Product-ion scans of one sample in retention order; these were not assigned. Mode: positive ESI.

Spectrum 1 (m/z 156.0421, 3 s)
|| m/e || norm. int. ||
|| 55.9352 || 32 ||
|| 72.9378 || 655 ||
|| 73.9381 || 61 ||
|| 74.0972 || 183 ||
|| 74.9380 || 29 ||
|| 90.9482 || 268 ||
|| 108.9585 || 89 ||
|| 113.9639 || 875 ||
|| 114.9660 || 77 ||
|| 115.9645 || 116 ||
|| 130.0628 || 108 ||
|| 131.9743 || 567 ||
|| 132.9760 || 60 ||
|| 133.9746 || 63 ||
|| 156.0420 || 999 ||

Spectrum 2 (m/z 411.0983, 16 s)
|| m/e || norm. int. ||
|| 143.0190 || 119 ||
|| 147.0139 || 60 ||
|| 155.0184 || 86 ||
|| 161.0292 || 78 ||
|| 167.0188 || 49 ||
|| 173.0301 || 91 ||
|| 185.0301 || 149 ||
|| 189.0240 || 47 ||
|| 197.0293 || 82 ||
|| 203.0397 || 57 ||
|| 215.0395 || 51 ||
|| 227.0405 || 66 ||
|| 231.0347 || 43 ||
|| 245.0506 || 999 ||
|| 246.0519 || 107 ||
|| 249.0448 || 57 ||
|| 257.0501 || 40 ||
|| 263.0607 || 182 ||
|| 275.0604 || 86 ||
|| 293.0704 || 36 ||
|| 305.0713 || 120 ||
|| 411.0948 || 46 ||

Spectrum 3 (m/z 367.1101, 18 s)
|| m/e || norm. int. ||
|| 185.0421 || 276 ||
|| 186.0455 || 212 ||
|| 187.0465 || 80 ||
|| 203.0526 || 566 ||
|| 204.0561 || 434 ||
|| 205.0571 || 188 ||
|| 367.1104 || 999 ||

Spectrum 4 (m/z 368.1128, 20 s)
|| m/e || norm. int. ||
|| 185.0421 || 358 ||
|| 186.0460 || 142 ||
|| 187.0466 || 290 ||
|| 188.0500 || 48 ||
|| 203.0527 || 700 ||
|| 204.0561 || 296 ||
|| 205.0572 || 749 ||
|| 206.0603 || 121 ||
|| 307.0897 || 50 ||
|| 349.1006 || 30 ||
|| 368.1133 || 999 ||

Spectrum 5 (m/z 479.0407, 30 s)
|| m/e || norm. int. ||
|| 86.9767 || 53 ||
|| 98.9760 || 82 ||
|| 103.8862 || 58 ||
|| 158.9973 || 63 ||
|| 172.9525 || 130 ||
|| 189.0073 || 87 ||
|| 196.9519 || 116 ||
|| 214.9635 || 467 ||
|| 219.0171 || 105 ||
|| 232.9733 || 71 ||
|| 237.0285 || 77 ||
|| 244.9663 || 78 ||
|| 256.9725 || 104 ||
|| 261.0276 || 81 ||
|| 274.9792 || 125 ||
|| 298.9776 || 222 ||
|| 316.9860 || 999 ||
|| 334.9955 || 570 ||
|| 356.7115 || 72 ||
|| 359.0030 || 141 ||
|| 419.0089 || 63 ||
|| 479.0414 || 374 ||

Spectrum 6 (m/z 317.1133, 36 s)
|| m/e || norm. int. ||
|| 51.0762 || 28 ||
|| 70.9561 || 31 ||
|| 154.9414 || 35 ||
|| 159.1694 || 37 ||
|| 172.9525 || 76 ||
|| 214.9626 || 98 ||
|| 226.9618 || 40 ||
|| 252.9153 || 42 ||
|| 257.0912 || 103 ||
|| 264.7298 || 39 ||
|| 270.9287 || 42 ||
|| 317.1133 || 999 ||

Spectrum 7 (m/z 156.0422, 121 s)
|| m/e || norm. int. ||
|| 72.9378 || 659 ||
|| 73.9382 || 57 ||
|| 74.0972 || 128 ||
|| 74.9381 || 69 ||
|| 90.9482 || 236 ||
|| 108.9587 || 69 ||
|| 113.9639 || 999 ||
|| 114.9666 || 108 ||
|| 115.9642 || 203 ||
|| 130.0628 || 92 ||
|| 131.9743 || 676 ||
|| 132.9585 || 31 ||
|| 132.9762 || 69 ||
|| 133.9746 || 74 ||
|| 156.0420 || 906 ||

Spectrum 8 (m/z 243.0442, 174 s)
|| m/e || norm. int. ||
|| 56.9656 || 49 ||
|| 179.0014 || 118 ||
|| 197.0119 || 999 ||
|| 215.0224 || 438 ||
|| 220.0277 || 87 ||

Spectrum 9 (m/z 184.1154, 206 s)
|| m/e || norm. int. ||
|| 60.9582 || 51 ||
|| 61.0111 || 97 ||
|| 79.0216 || 202 ||
|| 81.0705 || 192 ||
|| 84.9603 || 999 ||
|| 84.9835 || 58 ||
|| 93.0373 || 146 ||
|| 95.0165 || 389 ||
|| 102.9705 || 190 ||
|| 105.9368 || 52 ||
|| 116.0022 || 76 ||
|| 120.9814 || 72 ||
|| 143.9966 || 102 ||
|| 161.0992 || 356 ||
|| 162.0086 || 307 ||

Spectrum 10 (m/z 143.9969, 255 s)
|| m/e || norm. int. ||
|| 56.9656 || 37 ||
|| 79.0185 || 144 ||
|| 84.9602 || 449 ||
|| 88.0236 || 134 ||
|| 97.0080 || 111 ||
|| 102.9707 || 97 ||
|| 120.0238 || 175 ||
|| 120.9809 || 56 ||
|| 121.9664 || 76 ||
|| 122.0194 || 999 ||

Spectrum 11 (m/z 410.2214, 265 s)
|| m/e || norm. int. ||
|| 57.0370 || 58 ||
|| 58.9741 || 49 ||
|| 116.9227 || 64 ||
|| 143.1311 || 63 ||
|| 195.9058 || 60 ||
|| 229.0747 || 128 ||
|| 247.0855 || 91 ||
|| 269.1055 || 175 ||
|| 287.1161 || 111 ||
|| 351.1841 || 183 ||
|| 369.1949 || 999 ||
|| 370.1970 || 89 ||
|| 387.2053 || 546 ||

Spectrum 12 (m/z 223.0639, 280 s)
|| m/e || norm. int. ||
|| 66.9556 || 95 ||
|| 71.1018 || 116 ||
|| 75.0261 || 85 ||
|| 109.9910 || 87 ||
|| 176.9798 || 554 ||
|| 179.0445 || 118 ||
|| 181.9865 || 122 ||
|| 194.9912 || 264 ||
|| 199.9968 || 999 ||
|| 223.0640 || 613 ||

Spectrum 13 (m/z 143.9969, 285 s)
|| m/e || norm. int. ||
|| 56.9655 || 52 ||
|| 79.0185 || 130 ||
|| 84.9603 || 613 ||
|| 88.0237 || 105 ||
|| 97.0080 || 99 ||
|| 102.9706 || 142 ||
|| 120.0238 || 114 ||
|| 120.9808 || 77 ||
|| 121.9663 || 105 ||
|| 122.0194 || 999 ||

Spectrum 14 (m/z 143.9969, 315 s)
|| m/e || norm. int. ||
|| 56.9655 || 83 ||
|| 60.9584 || 38 ||
|| 62.9297 || 35 ||
|| 70.0133 || 45 ||
|| 79.0184 || 348 ||
|| 84.9602 || 593 ||
|| 88.0236 || 322 ||
|| 97.0081 || 118 ||
|| 102.9706 || 162 ||
|| 120.0237 || 110 ||
|| 120.9809 || 82 ||
|| 121.9664 || 143 ||
|| 122.0194 || 999 ||

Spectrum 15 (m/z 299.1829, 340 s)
|| m/e || norm. int. ||
|| 60.0453 || 77 ||
|| 217.9358 || 60 ||
|| 253.1785 || 99 ||
|| 280.2629 || 130 ||
|| 299.1822 || 999 ||

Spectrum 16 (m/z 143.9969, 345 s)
|| m/e || norm. int. ||
|| 56.9656 || 107 ||
|| 60.9584 || 43 ||
|| 62.9299 || 40 ||
|| 70.0133 || 79 ||
|| 79.0185 || 582 ||
|| 84.9602 || 744 ||
|| 88.0237 || 520 ||
|| 97.0081 || 109 ||
|| 97.0287 || 35 ||
|| 102.9707 || 162 ||
|| 120.0238 || 100 ||
|| 120.9649 || 33 ||
|| 120.9810 || 110 ||
|| 121.9663 || 274 ||
|| 122.0194 || 999 ||
|| 134.0125 || 61 ||

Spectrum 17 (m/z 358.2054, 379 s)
|| m/e || norm. int. ||
|| 317.1774 || 346 ||
|| 335.1890 || 999 ||
|| 336.1905 || 114 ||
|| 353.1986 || 209 ||

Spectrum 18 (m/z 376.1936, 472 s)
|| m/e || norm. int. ||
|| 72.9609 || 45 ||
|| 76.9707 || 48 ||
|| 308.8226 || 62 ||
|| 333.1512 || 149 ||
|| 334.1699 || 65 ||
|| 335.1667 || 999 ||
|| 336.1718 || 122 ||

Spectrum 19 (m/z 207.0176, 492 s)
|| m/e || norm. int. ||
|| 84.9602 || 44 ||
|| 115.9643 || 999 ||
|| 116.9721 || 49 ||
|| 133.9747 || 496 ||
|| 156.9904 || 92 ||
|| 165.1134 || 34 ||
|| 165.9909 || 81 ||
|| 184.0013 || 163 ||

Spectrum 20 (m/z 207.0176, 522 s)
|| m/e || norm. int. ||
|| 115.9643 || 999 ||
|| 116.9725 || 59 ||
|| 133.9747 || 505 ||
|| 156.9905 || 93 ||
|| 165.1134 || 53 ||
|| 165.9908 || 92 ||
|| 184.0014 || 171 ||

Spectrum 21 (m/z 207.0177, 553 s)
|| m/e || norm. int. ||
|| 115.9643 || 999 ||
|| 116.9726 || 67 ||
|| 133.9747 || 523 ||
|| 156.9905 || 61 ||
|| 165.1136 || 82 ||
|| 165.9911 || 76 ||
|| 166.0983 || 32 ||
|| 184.0015 || 168 ||

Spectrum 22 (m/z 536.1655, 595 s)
|| m/e || norm. int. ||
|| 52.0016 || 55 ||
|| 73.0474 || 92 ||
|| 91.0579 || 192 ||
|| 149.0444 || 95 ||
|| 167.0545 || 327 ||
|| 239.0942 || 99 ||
|| 281.0506 || 111 ||
|| 283.0286 || 93 ||
|| 299.0616 || 999 ||
|| 300.0617 || 117 ||
|| 344.9744 || 146 ||
|| 359.0276 || 89 ||
|| 363.0718 || 72 ||

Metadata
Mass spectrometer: Q Exactive
Extract: methanol-water methanol-water (1:1)
Method: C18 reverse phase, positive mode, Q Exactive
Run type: medium control
Strain: Sprague Dawley
Title: ONR Primary - Stool and Plasma
MassIVE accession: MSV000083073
